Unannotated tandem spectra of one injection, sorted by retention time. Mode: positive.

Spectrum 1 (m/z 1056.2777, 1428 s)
{"peak_mz": [281.0822, 341.1198, 355.2284, 371.1792, 415.0478, 637.3147, 653.1985, 757.3123, 828.4857, 831.1594, 834.2868, 845.2498, 893.1204, 894.1618, 919.2482, 933.1949, 947.9127, 949.3176, 966.3394, 967.3125, 968.1990, 971.3295, 982.3666, 996.1045, 998.8128, 1006.2225, 1007.3157, 1012.3103, 1019.4329, 1020.7421, 1021.3801, 1023.2300, 1029.9736, 1037.8998, 1039.2083, 1040.3750],
 "I": [2, 3, 2, 2, 2, 2, 2, 3, 2, 3, 3, 5, 2, 6, 11, 16, 2, 43, 3, 8, 26, 2, 2, 5, 2, 3, 34, 3, 2, 11, 46, 16, 2, 15, 100, 3]}

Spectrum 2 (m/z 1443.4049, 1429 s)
{"peak_mz": [340.9547, 341.9739, 344.9904, 355.0759, 356.0146, 357.0931, 415.2051, 429.1121, 430.1440, 503.1882, 504.1580, 578.3966, 593.2130, 615.0119, 712.2456, 843.8927, 948.1984, 965.5175, 1037.9575, 1073.9897, 1170.6437, 1185.0826, 1221.0273, 1247.7651, 1267.0170, 1269.2157, 1282.1870, 1355.1084, 1379.9468, 1392.4584, 1404.3228, 1406.6494, 1407.7849, 1408.4290, 1409.9812, 1425.2748],
 "I": [12, 5, 3, 44, 9, 4, 7, 49, 31, 29, 23, 3, 5, 3, 4, 7, 7, 4, 6, 4, 6, 8, 6, 6, 4, 5, 3, 20, 4, 3, 4, 81, 39, 100, 3, 3]}

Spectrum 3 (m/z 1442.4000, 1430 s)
{"peak_mz": [341.0333, 355.2182, 371.2856, 429.0287, 430.0988, 445.2250, 503.2047, 946.6426, 997.7900, 1094.1124, 1130.6104, 1173.6460, 1220.2020, 1221.2306, 1247.3616, 1248.7172, 1280.1202, 1322.0062, 1335.3059, 1337.5807, 1338.3622, 1351.7172, 1353.0051, 1354.1135, 1355.1473, 1356.7650, 1383.1310, 1390.8977, 1404.0991, 1405.2552, 1406.4807, 1407.4918, 1411.9799, 1423.7548, 1424.4897, 1442.3901],
 "I": [5, 48, 5, 63, 5, 12, 25, 6, 5, 7, 8, 5, 5, 6, 8, 6, 8, 10, 13, 5, 10, 10, 11, 37, 18, 5, 6, 15, 9, 19, 80, 100, 8, 7, 13, 40]}

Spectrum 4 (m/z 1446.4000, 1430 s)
{"peak_mz": [328.9005, 355.0754, 356.0497, 372.1544, 429.3102, 430.1684, 503.1042, 504.1328, 595.4840, 653.0894, 683.4078, 747.5607, 771.6713, 833.5410, 1038.1149, 1080.9249, 1097.4982, 1101.5005, 1103.1815, 1143.4023, 1189.3518, 1224.3557, 1269.6038, 1337.3260, 1339.3240, 1356.4529, 1358.1680, 1361.8708, 1392.9464, 1395.2114, 1403.3351, 1409.2555, 1410.7178, 1411.5494, 1412.8878, 1430.3759],
 "I": [9, 14, 10, 6, 33, 33, 9, 7, 7, 7, 10, 7, 10, 6, 7, 9, 7, 16, 7, 8, 13, 14, 9, 14, 19, 10, 34, 7, 7, 8, 6, 21, 100, 74, 10, 18]}

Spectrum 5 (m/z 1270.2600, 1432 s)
{"peak_mz": [371.2172, 491.5964, 522.3179, 631.5042, 712.9598, 713.6199, 858.1114, 861.2637, 912.5856, 942.2310, 956.4288, 970.1500, 1025.9872, 1043.2126, 1071.1926, 1122.8417, 1131.1541, 1145.8726, 1147.0339, 1151.9572, 1157.4784, 1163.2186, 1179.9287, 1181.5275, 1185.5991, 1186.3676, 1208.2386, 1210.0077, 1212.6165, 1217.4359, 1219.2198, 1226.7773, 1231.8278, 1233.7030, 1235.2070, 1236.1229],
 "I": [13, 9, 7, 9, 7, 9, 10, 8, 6, 9, 8, 9, 9, 8, 10, 14, 6, 10, 17, 27, 8, 44, 9, 7, 12, 11, 14, 9, 31, 8, 60, 8, 7, 7, 100, 6]}

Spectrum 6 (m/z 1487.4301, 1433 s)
{"peak_mz": [680.3356, 715.6858, 818.5730, 894.9960, 915.8762, 1120.9347, 1139.9377, 1162.2513, 1227.9868, 1250.2528, 1294.8838, 1324.9475, 1355.0641, 1383.4777, 1396.0084, 1397.1482, 1398.6559, 1433.5360, 1468.8826, 1470.2441, 1471.9497],
 "I": [28, 19, 10, 7, 6, 11, 26, 6, 11, 25, 16, 8, 11, 19, 40, 46, 100, 14, 38, 23, 13]}

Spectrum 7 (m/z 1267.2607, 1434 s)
{"peak_mz": [428.1962, 510.5062, 520.2637, 757.6226, 787.1934, 788.2974, 804.2343, 806.4078, 970.5018, 1018.5440, 1045.9325, 1070.5752, 1071.1841, 1073.8539, 1081.0011, 1117.2064, 1128.4546, 1129.4785, 1135.7231, 1161.1245, 1165.6970, 1177.5862, 1179.0093, 1179.9879, 1202.3562, 1205.1340, 1208.0363, 1217.2253, 1219.3687, 1225.1422, 1232.7308, 1233.4414, 1249.1654, 1250.7567, 1252.2330, 1253.5382],
 "I": [7, 9, 12, 7, 12, 10, 17, 13, 13, 7, 11, 7, 10, 7, 9, 9, 7, 25, 13, 24, 10, 7, 8, 24, 7, 8, 26, 100, 10, 24, 25, 20, 12, 10, 9, 20]}

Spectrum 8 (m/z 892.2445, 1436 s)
{"peak_mz": [147.0660, 149.0452, 167.0557, 207.0329, 209.0118, 221.0849, 223.0632, 225.0435, 239.0954, 266.9993, 268.9779, 281.0515, 283.0305, 285.0100, 295.1020, 299.0623, 324.9856, 326.9658, 339.0387, 341.0187, 344.9776, 355.0708, 359.0291, 373.0784, 400.9857, 415.0374, 418.9970, 429.0893, 475.0021, 489.0550, 534.9726],
 "I": [12, 45, 6, 10, 2, 59, 3, 35, 21, 12, 1, 48, 1, 26, 4, 36, 3, 5, 1, 82, 8, 100, 64, 1, 19, 18, 6, 31, 5, 2, 1]}

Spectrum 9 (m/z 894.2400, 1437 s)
{"peak_mz": [147.0656, 149.0451, 207.0331, 221.0848, 222.0846, 223.0805, 225.0434, 226.0430, 239.0952, 267.0003, 281.0517, 282.0520, 283.0490, 285.0103, 287.0074, 299.0620, 300.0638, 301.0599, 341.0184, 342.0186, 343.0172, 355.0710, 356.0710, 357.0682, 359.0291, 360.0299, 361.0268, 400.9869, 401.9839, 402.9831, 415.0367, 416.0364, 417.0387, 429.0880, 430.0898, 431.0887],
 "I": [18, 60, 14, 87, 22, 16, 49, 11, 26, 16, 52, 16, 17, 31, 10, 40, 12, 16, 79, 40, 34, 100, 59, 51, 70, 30, 35, 16, 10, 12, 16, 10, 11, 27, 15, 22]}

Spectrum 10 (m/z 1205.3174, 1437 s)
{"peak_mz": [267.1194, 269.0221, 281.0760, 297.1066, 325.0738, 341.1199, 355.1357, 356.2915, 357.1895, 371.1333, 372.1425, 373.1061, 417.1127, 429.0934, 430.1286, 431.1136, 445.2076, 446.3379, 447.1917, 503.1302, 519.1276, 520.9303, 595.0894, 596.2166, 730.0444, 805.0179, 946.2796, 983.1807, 983.9675, 1062.5281, 1116.2220, 1118.0315, 1118.9080, 1155.4160, 1172.5231, 1189.0710],
 "I": [15, 12, 31, 19, 16, 60, 56, 61, 42, 76, 36, 42, 12, 34, 39, 31, 100, 67, 35, 17, 16, 43, 12, 12, 14, 23, 12, 18, 35, 11, 22, 53, 40, 12, 14, 11]}

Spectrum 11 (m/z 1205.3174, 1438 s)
{"peak_mz": [266.9903, 269.0300, 281.1670, 282.1745, 324.9825, 326.0936, 341.0364, 342.0338, 345.0271, 355.0734, 356.1078, 359.1146, 371.1480, 372.1178, 415.0293, 429.1679, 430.1570, 444.4100, 445.0981, 446.2303, 503.1332, 593.7608, 667.2476, 669.1766, 753.5229, 804.0435, 919.1799, 983.0508, 984.0820, 1029.1918, 1043.1642, 1115.3333, 1116.9202, 1117.9027, 1162.3561, 1187.0791],
 "I": [10, 15, 9, 13, 14, 16, 48, 28, 15, 100, 24, 13, 87, 44, 10, 92, 34, 12, 93, 42, 9, 8, 8, 9, 9, 10, 10, 8, 8, 19, 15, 23, 79, 49, 12, 30]}

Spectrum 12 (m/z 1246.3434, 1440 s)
{"peak_mz": [591.4491, 595.1700, 743.1414, 817.1886, 869.7151, 877.2649, 937.1486, 948.5661, 951.0170, 990.6243, 1004.0178, 1011.3351, 1025.1698, 1055.0488, 1071.1487, 1085.1689, 1111.2604, 1115.1592, 1131.1836, 1147.2211, 1159.1011, 1159.7208, 1161.7817, 1162.6299, 1173.2595, 1176.1482, 1187.2649, 1189.0874, 1203.9188, 1211.6794, 1212.8839, 1214.1241, 1217.9916, 1229.0546, 1230.2316, 1233.0388],
 "I": [4, 5, 4, 10, 4, 6, 7, 5, 16, 4, 4, 5, 33, 7, 8, 24, 4, 5, 4, 4, 100, 4, 7, 8, 4, 5, 12, 9, 4, 16, 4, 10, 5, 14, 11, 5]}

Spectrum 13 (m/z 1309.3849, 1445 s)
{"peak_mz": [281.1203, 341.1225, 355.1451, 356.1338, 357.2855, 371.1961, 429.2118, 430.3011, 431.2144, 445.2267, 503.1721, 577.2125, 657.0701, 679.6860, 944.0096, 953.0095, 999.1110, 1012.1602, 1023.4573, 1066.1313, 1088.3035, 1187.1163, 1219.0433, 1221.2968, 1222.1204, 1223.0746, 1245.5516, 1248.1873, 1252.9691, 1259.3823, 1260.2018, 1261.3396, 1265.9598, 1275.3221, 1291.4045, 1292.5817],
 "I": [5, 7, 29, 15, 11, 4, 38, 14, 13, 10, 28, 7, 6, 6, 6, 5, 5, 7, 7, 5, 10, 6, 8, 9, 13, 9, 9, 6, 4, 14, 20, 100, 5, 34, 4, 6]}

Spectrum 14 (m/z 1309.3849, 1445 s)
{"peak_mz": [281.1498, 315.9224, 355.0392, 356.1774, 429.1610, 430.1452, 445.2487, 446.3417, 503.0428, 504.1069, 651.1810, 683.1031, 697.3589, 799.2735, 879.0515, 948.2025, 998.8506, 1013.1187, 1024.6246, 1026.9814, 1037.7257, 1087.1361, 1116.9270, 1133.0847, 1220.2314, 1221.1060, 1221.9985, 1230.3218, 1243.4647, 1249.2642, 1257.9532, 1259.0464, 1260.1575, 1262.8958, 1273.5115, 1274.4597],
 "I": [5, 6, 25, 17, 53, 21, 8, 6, 13, 7, 6, 7, 5, 11, 6, 7, 7, 9, 12, 9, 5, 17, 9, 6, 13, 64, 10, 9, 6, 6, 11, 13, 100, 5, 6, 25]}

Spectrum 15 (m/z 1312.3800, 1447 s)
{"peak_mz": [281.8220, 283.2461, 327.0542, 355.1326, 356.3152, 356.9823, 373.0031, 429.2023, 430.1956, 431.2634, 475.1823, 502.1840, 652.7809, 891.5078, 953.3600, 1014.1305, 1029.6211, 1115.2548, 1120.1992, 1137.0173, 1189.0068, 1202.3719, 1203.5181, 1224.1898, 1225.2462, 1260.2848, 1261.5961, 1262.9081, 1263.5387, 1270.2196, 1276.1879, 1277.3917, 1279.0801, 1281.0601, 1286.4279, 1294.8571],
 "I": [8, 8, 7, 20, 15, 11, 7, 7, 11, 22, 6, 6, 13, 9, 9, 8, 12, 13, 6, 15, 22, 18, 10, 10, 18, 9, 19, 85, 100, 14, 7, 73, 8, 7, 15, 12]}

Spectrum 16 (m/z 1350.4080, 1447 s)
{"peak_mz": [322.2607, 587.4383, 665.8832, 789.8674, 795.9468, 809.0150, 815.7063, 817.7077, 935.7863, 1002.9652, 1027.2167, 1056.3870, 1114.1589, 1131.7075, 1156.2024, 1175.2991, 1181.6278, 1187.3947, 1189.2793, 1192.5619, 1232.0745, 1235.9856, 1247.2667, 1248.2949, 1260.8850, 1262.4240, 1263.1829, 1266.5126, 1292.4335, 1302.0614, 1308.3142, 1310.8920, 1315.4822, 1333.1364, 1333.9985, 1335.3016],
 "I": [16, 21, 10, 9, 9, 13, 14, 25, 13, 11, 12, 23, 27, 11, 13, 19, 13, 14, 25, 13, 11, 13, 23, 12, 9, 36, 100, 16, 9, 10, 13, 17, 29, 44, 16, 17]}

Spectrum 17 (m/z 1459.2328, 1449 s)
{"peak_mz": [400.8589, 1024.9785, 1040.2324, 1159.8835, 1174.1514, 1189.2161, 1233.1294, 1234.1378, 1247.4874, 1248.2772, 1262.3326, 1263.2612, 1279.6357, 1320.5603, 1322.0797, 1322.7228, 1335.0645, 1336.2284, 1337.1520, 1350.6027, 1352.0358, 1353.1337, 1353.8523, 1368.9349, 1371.1177, 1410.2090, 1410.8638, 1422.9260, 1424.1895, 1425.0872, 1425.7025, 1426.3571, 1440.8973, 1442.2493, 1443.5225],
 "I": [1, 2, 2, 1, 3, 1, 2, 4, 2, 11, 8, 1, 1, 1, 29, 2, 18, 100, 5, 4, 51, 2, 1, 1, 2, 37, 4, 3, 37, 2, 2, 17, 4, 13, 2]}

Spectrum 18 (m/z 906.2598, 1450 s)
{"peak_mz": [147.0659, 149.0452, 167.0557, 207.0328, 209.0118, 221.0849, 223.0640, 225.0435, 239.0954, 266.9997, 268.9789, 281.0516, 285.0101, 295.1036, 299.0623, 324.9861, 326.9666, 341.0186, 342.9976, 344.9773, 355.0708, 359.0291, 373.0810, 400.9856, 415.0374, 418.9962, 429.0894, 460.9511, 475.0044, 489.0562, 534.9702],
 "I": [11, 43, 5, 12, 3, 69, 2, 35, 22, 12, 1, 49, 26, 5, 35, 3, 6, 76, 1, 8, 100, 60, 1, 19, 19, 6, 33, 2, 5, 3, 1]}

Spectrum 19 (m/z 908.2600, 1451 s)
{"peak_mz": [147.0657, 149.0451, 150.0444, 207.0326, 221.0848, 222.0851, 223.0815, 225.0432, 226.0435, 227.0405, 239.0952, 267.0003, 281.0513, 282.0512, 283.0485, 285.0099, 299.0621, 300.0630, 301.0588, 341.0183, 342.0186, 343.0162, 355.0708, 356.0709, 357.0683, 359.0291, 360.0291, 361.0266, 400.9864, 402.9814, 415.0367, 416.0379, 417.0348, 429.0894, 430.0905, 431.0869],
 "I": [17, 71, 11, 15, 88, 19, 16, 48, 10, 12, 33, 12, 63, 18, 15, 28, 38, 17, 14, 74, 36, 37, 100, 47, 53, 58, 26, 32, 14, 9, 13, 13, 13, 23, 11, 22]}

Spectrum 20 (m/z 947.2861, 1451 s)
{"peak_mz": [373.1301, 379.3288, 396.8816, 431.7277, 439.3113, 471.3198, 475.1061, 493.7430, 545.3632, 616.5243, 617.5851, 619.5281, 620.2309, 645.7932, 663.4094, 680.7304, 708.8118, 772.4424, 793.5325, 799.9456, 815.8009, 817.5034, 886.3342, 887.6295, 888.5253, 901.8439, 902.8248, 906.8878, 907.7643, 908.7590, 912.1680, 919.8646, 925.9052, 928.1563, 929.2347, 930.3487],
 "I": [12, 18, 14, 20, 8, 9, 17, 23, 24, 12, 8, 12, 11, 28, 34, 18, 17, 10, 8, 17, 19, 19, 9, 14, 15, 27, 17, 13, 34, 8, 17, 28, 33, 14, 62, 100]}

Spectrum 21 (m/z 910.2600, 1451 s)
{"peak_mz": [147.0657, 149.0450, 151.0416, 221.0847, 222.0854, 223.0816, 225.0436, 227.0391, 239.0950, 281.0513, 282.0519, 283.0485, 285.0103, 286.0106, 287.0080, 299.0617, 300.0620, 301.0595, 341.0181, 342.0195, 343.0163, 344.0147, 355.0709, 356.0722, 357.0681, 358.0690, 359.0298, 360.0297, 361.0265, 362.0252, 402.9824, 417.0361, 429.0880, 430.0895, 431.0876, 432.0869],
 "I": [21, 79, 24, 100, 39, 51, 55, 18, 35, 49, 23, 48, 23, 16, 24, 38, 22, 35, 51, 47, 78, 27, 78, 59, 100, 28, 45, 32, 64, 20, 26, 21, 17, 17, 28, 15]}

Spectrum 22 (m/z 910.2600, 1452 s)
{"peak_mz": [221.0530, 267.0562, 268.0546, 269.0015, 281.0524, 282.0916, 283.0754, 284.1119, 285.0829, 326.9699, 341.0679, 342.0630, 343.0188, 344.0130, 345.0840, 355.1016, 356.0786, 357.1057, 358.0815, 359.1042, 361.0735, 429.1055, 430.1296, 431.1404, 432.1093, 433.1242, 504.1202, 505.1570, 506.1262, 507.1914, 579.2762, 653.3008, 654.2229, 655.1227, 892.3230, 893.2997],
 "I": [3, 5, 2, 4, 7, 5, 6, 3, 3, 2, 9, 9, 16, 5, 4, 28, 27, 47, 19, 11, 3, 38, 44, 100, 45, 37, 4, 7, 2, 4, 2, 2, 2, 4, 4, 16]}

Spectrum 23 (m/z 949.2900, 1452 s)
{"peak_mz": [309.3669, 429.1167, 471.4735, 485.3894, 515.1989, 523.4747, 529.4661, 534.4725, 559.6146, 581.9964, 629.0497, 637.3622, 678.6679, 691.5226, 695.5193, 745.6375, 773.8585, 799.6959, 845.2605, 888.5161, 889.7763, 913.8307, 919.1703, 921.8752, 922.8795, 923.7711, 927.6959, 930.8464, 931.8264, 932.6866, 933.3187, 934.5711, 935.7615, 937.4334, 940.7444, 941.8925],
 "I": [18, 45, 63, 91, 16, 52, 33, 17, 67, 32, 27, 20, 36, 30, 24, 21, 22, 48, 36, 36, 25, 70, 23, 36, 86, 76, 63, 100, 23, 35, 72, 16, 25, 43, 98, 77]}

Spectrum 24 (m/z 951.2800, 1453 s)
{"peak_mz": [247.1963, 314.0894, 355.3757, 357.1050, 389.1905, 453.2836, 473.0747, 475.1208, 476.4243, 520.4432, 571.4254, 585.7075, 595.1344, 631.9407, 642.7386, 647.3815, 670.1401, 730.1093, 759.1038, 783.4057, 825.0727, 831.3978, 863.0714, 863.9304, 890.8348, 893.6946, 907.5858, 920.0159, 921.0380, 922.9188, 933.3475, 934.0507, 934.9351, 936.8234, 938.9476, 940.7263],
 "I": [16, 19, 12, 10, 13, 11, 11, 16, 19, 16, 19, 16, 42, 21, 20, 12, 23, 20, 10, 15, 11, 12, 100, 20, 26, 21, 37, 11, 34, 18, 44, 18, 35, 14, 20, 15]}

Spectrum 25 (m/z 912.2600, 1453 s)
{"peak_mz": [223.0329, 267.0264, 269.0293, 269.9521, 270.9634, 281.0008, 282.0411, 283.1058, 284.0306, 285.0308, 341.0285, 342.0034, 343.0027, 344.0177, 344.9897, 346.1377, 355.0508, 356.0818, 357.0875, 358.0601, 359.0664, 360.0526, 361.0339, 429.1183, 430.1421, 431.0699, 432.0553, 433.0828, 434.0639, 435.0570, 505.1324, 506.1494, 507.1163, 508.1226, 894.1413, 895.2001],
 "I": [3, 6, 5, 4, 4, 6, 5, 11, 6, 6, 7, 9, 21, 16, 13, 4, 19, 25, 56, 38, 33, 11, 9, 26, 41, 100, 81, 96, 37, 18, 5, 5, 8, 5, 11, 25]}

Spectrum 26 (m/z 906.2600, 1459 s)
{"peak_mz": [105.0513, 147.0661, 149.0451, 167.0552, 207.0327, 209.0121, 221.0847, 225.0434, 239.0954, 262.8086, 266.9999, 268.9767, 281.0515, 285.0098, 295.1029, 299.0622, 324.9885, 326.9658, 341.0184, 344.9769, 355.0705, 359.0289, 400.9854, 415.0372, 418.9958, 429.0893, 475.0044, 489.0583, 705.5638, 742.4381, 751.9326, 821.2195, 892.7250],
 "I": [1, 10, 44, 4, 10, 3, 67, 35, 22, 1, 13, 2, 51, 27, 4, 38, 3, 5, 74, 7, 100, 65, 18, 19, 6, 31, 6, 4, 1, 1, 1, 1, 1]}

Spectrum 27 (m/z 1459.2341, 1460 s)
{"peak_mz": [596.9419, 992.6465, 1009.1923, 1059.0850, 1073.0237, 1145.1078, 1147.1973, 1160.3358, 1175.0577, 1208.0874, 1234.0208, 1235.1279, 1248.0828, 1249.1669, 1263.4769, 1274.1921, 1306.1555, 1322.3292, 1323.2023, 1335.5732, 1336.9530, 1341.1288, 1352.8162, 1353.6821, 1371.1100, 1372.3339, 1393.4584, 1401.6152, 1410.0219, 1411.2483, 1411.8563, 1425.2096, 1426.2777, 1427.1135, 1435.5718, 1443.3623],
 "I": [7, 16, 2, 3, 3, 6, 8, 6, 10, 8, 8, 13, 21, 51, 21, 4, 7, 15, 72, 4, 50, 7, 14, 7, 14, 6, 8, 5, 30, 100, 6, 60, 36, 54, 8, 5]}

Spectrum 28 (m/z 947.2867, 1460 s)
{"peak_mz": [255.2569, 269.3028, 311.3636, 487.5965, 517.2339, 561.5569, 577.3350, 595.6997, 637.3385, 638.3247, 662.3698, 691.7520, 714.8569, 722.8694, 743.1006, 757.5396, 759.0582, 760.0087, 789.1869, 805.6592, 817.5197, 822.4775, 862.6403, 887.1862, 901.3279, 902.6237, 903.7272, 907.9921, 908.7713, 912.2058, 912.9211, 928.8441, 929.9141, 932.8085, 938.1997, 943.7678],
 "I": [19, 51, 17, 17, 18, 22, 17, 16, 25, 21, 19, 18, 25, 20, 17, 24, 23, 32, 23, 37, 60, 21, 17, 66, 22, 76, 34, 17, 20, 31, 24, 76, 100, 30, 29, 23]}

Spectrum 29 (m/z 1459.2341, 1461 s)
{"peak_mz": [1086.0671, 1100.1741, 1158.9871, 1160.1251, 1174.3275, 1233.1877, 1234.0253, 1247.2136, 1248.1503, 1261.3146, 1262.2551, 1321.1831, 1322.1791, 1335.0278, 1336.0963, 1337.0024, 1350.7844, 1352.0328, 1353.2379, 1369.1962, 1370.8221, 1408.4857, 1409.4232, 1410.1298, 1423.0493, 1424.1313, 1425.1293, 1426.2098, 1440.5050, 1441.4553, 1442.1222, 1442.7852, 1443.4480],
 "I": [1, 1, 2, 4, 2, 2, 13, 5, 17, 4, 7, 10, 46, 12, 100, 2, 7, 40, 2, 1, 1, 2, 13, 63, 3, 17, 4, 19, 3, 4, 15, 1, 1]}

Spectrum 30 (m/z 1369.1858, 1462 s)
{"peak_mz": [1247.2841, 1248.1058, 1262.2787, 1334.4800, 1335.5587, 1336.2075, 1336.8489, 1351.4604, 1352.2487],
 "I": [3, 14, 2, 2, 24, 100, 1, 4, 16]}

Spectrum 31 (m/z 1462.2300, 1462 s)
{"peak_mz": [305.1121, 384.3467, 815.3270, 1029.0454, 1070.9774, 1088.1947, 1101.2073, 1235.9757, 1237.1152, 1249.2184, 1265.0673, 1298.1501, 1324.3038, 1325.2767, 1338.5697, 1339.3225, 1355.0791, 1392.1385, 1401.1901, 1411.6471, 1412.7129, 1413.4735, 1415.8910, 1426.7941, 1427.5176, 1437.4912, 1444.7274],
 "I": [7, 10, 35, 6, 12, 4, 30, 20, 69, 24, 6, 6, 47, 40, 48, 79, 50, 10, 19, 11, 100, 38, 14, 25, 12, 15, 25]}

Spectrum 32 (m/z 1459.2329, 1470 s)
{"peak_mz": [401.3525, 594.3673, 851.0372, 939.2965, 1012.3865, 1027.3824, 1053.0482, 1101.1740, 1147.1168, 1147.7188, 1160.4689, 1173.1759, 1175.1467, 1189.2253, 1233.1372, 1235.1942, 1249.0071, 1263.8320, 1323.1005, 1336.4711, 1337.2247, 1352.3247, 1353.3102, 1358.3794, 1370.5698, 1372.1395, 1389.3921, 1391.8086, 1402.3900, 1409.6326, 1411.2209, 1411.9436, 1425.0901, 1425.9785, 1427.3103, 1443.2311],
 "I": [3, 6, 3, 2, 7, 5, 4, 2, 7, 6, 5, 6, 10, 6, 4, 36, 12, 9, 100, 21, 56, 8, 24, 7, 2, 3, 6, 2, 6, 4, 69, 3, 67, 17, 36, 10]}

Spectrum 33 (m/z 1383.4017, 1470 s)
{"peak_mz": [325.0694, 341.0666, 355.2974, 356.2662, 357.2548, 429.1389, 430.1466, 431.1702, 445.2903, 503.1759, 504.3146, 505.2225, 576.1571, 593.1864, 685.1028, 763.3914, 895.4501, 907.1281, 1053.7854, 1088.3958, 1128.2147, 1222.1637, 1239.0592, 1261.3187, 1296.2411, 1317.5254, 1318.5233, 1319.4364, 1332.4238, 1333.2280, 1334.5721, 1335.4498, 1349.2712, 1356.6450, 1366.3875, 1383.4021],
 "I": [11, 7, 33, 12, 10, 15, 14, 23, 11, 8, 13, 15, 7, 8, 7, 7, 11, 7, 7, 6, 6, 5, 8, 7, 14, 7, 8, 12, 9, 9, 40, 100, 39, 5, 6, 25]}

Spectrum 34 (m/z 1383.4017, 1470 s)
{"peak_mz": [281.1945, 325.1548, 341.0097, 355.2799, 356.1796, 429.0900, 430.1532, 445.0596, 503.2461, 504.2684, 519.1720, 576.8602, 919.8563, 966.2925, 1052.4467, 1087.1208, 1094.3394, 1095.5446, 1202.5759, 1222.0630, 1241.1539, 1276.0297, 1294.2163, 1298.4005, 1302.5756, 1310.0183, 1316.4384, 1332.4375, 1333.5547, 1334.4728, 1340.2772, 1343.3619, 1346.7041, 1348.4265, 1349.2985, 1364.0844],
 "I": [10, 16, 13, 71, 17, 100, 30, 7, 34, 15, 6, 6, 9, 6, 6, 5, 17, 7, 6, 6, 6, 14, 6, 15, 6, 7, 11, 42, 71, 61, 9, 8, 7, 43, 13, 7]}

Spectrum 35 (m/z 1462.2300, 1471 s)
{"peak_mz": [866.2555, 951.3158, 1001.9885, 1028.1307, 1101.2844, 1148.2537, 1148.9521, 1162.1897, 1163.4664, 1204.3831, 1235.4066, 1236.2125, 1237.3750, 1249.0835, 1250.3835, 1251.1023, 1323.2499, 1324.3511, 1325.2310, 1338.6528, 1339.3920, 1343.2820, 1355.2142, 1356.2782, 1374.8744, 1400.2194, 1406.2061, 1413.2659, 1415.3984, 1425.4061, 1426.4677, 1427.3508, 1428.0997, 1429.2739, 1445.3662, 1446.2614],
 "I": [17, 16, 5, 11, 6, 11, 5, 5, 9, 4, 4, 8, 50, 27, 14, 34, 21, 35, 93, 32, 100, 8, 21, 8, 4, 6, 11, 73, 9, 5, 17, 82, 12, 32, 18, 5]}

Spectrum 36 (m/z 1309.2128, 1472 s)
{"peak_mz": [1101.1827, 1115.1935, 1188.2283, 1189.2200, 1275.6901, 1277.0883, 1277.9657, 1292.4468, 1293.2068],
 "I": [1, 2, 4, 16, 3, 100, 1, 7, 17]}

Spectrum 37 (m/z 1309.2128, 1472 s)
{"peak_mz": [1100.0452, 1113.3057, 1114.1077, 1187.3035, 1188.1414, 1202.1213, 1274.5958, 1275.6158, 1276.2312, 1277.0553, 1291.4723, 1292.1687],
 "I": [3, 2, 5, 6, 23, 1, 3, 30, 100, 1, 5, 24]}

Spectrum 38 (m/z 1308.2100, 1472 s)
{"peak_mz": [1025.0455, 1099.0325, 1113.0823, 1187.0984, 1201.0898, 1273.6608, 1275.0701, 1275.9241, 1291.0151],
 "I": [1, 2, 4, 22, 2, 1, 100, 3, 24]}

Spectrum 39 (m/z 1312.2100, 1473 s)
{"peak_mz": [1103.1512, 1115.3121, 1117.1573, 1190.1930, 1191.1259, 1277.4000, 1279.0918, 1279.8665, 1294.4709, 1295.1755, 1295.9451],
 "I": [2, 2, 2, 6, 14, 2, 100, 3, 5, 23, 1]}

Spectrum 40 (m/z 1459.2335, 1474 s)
{"peak_mz": [1039.1428, 1100.2654, 1146.1028, 1159.1007, 1160.1509, 1173.2339, 1188.1881, 1233.3066, 1234.0831, 1247.2506, 1248.1678, 1261.6625, 1262.2726, 1321.1150, 1322.1367, 1335.2681, 1336.2479, 1337.5010, 1351.2510, 1352.1771, 1371.0769, 1409.7338, 1410.3630, 1422.9932, 1424.1815, 1425.4967, 1426.2449, 1441.1664, 1442.1945, 1443.2861],
 "I": [1, 1, 2, 1, 3, 1, 1, 2, 10, 4, 16, 2, 2, 10, 29, 19, 100, 2, 10, 38, 2, 15, 27, 4, 45, 5, 13, 3, 12, 2]}

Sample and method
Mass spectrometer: LTQ Velos ETD
Method: LC-MS/MS lipidomics positive mode
Run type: blank
Title: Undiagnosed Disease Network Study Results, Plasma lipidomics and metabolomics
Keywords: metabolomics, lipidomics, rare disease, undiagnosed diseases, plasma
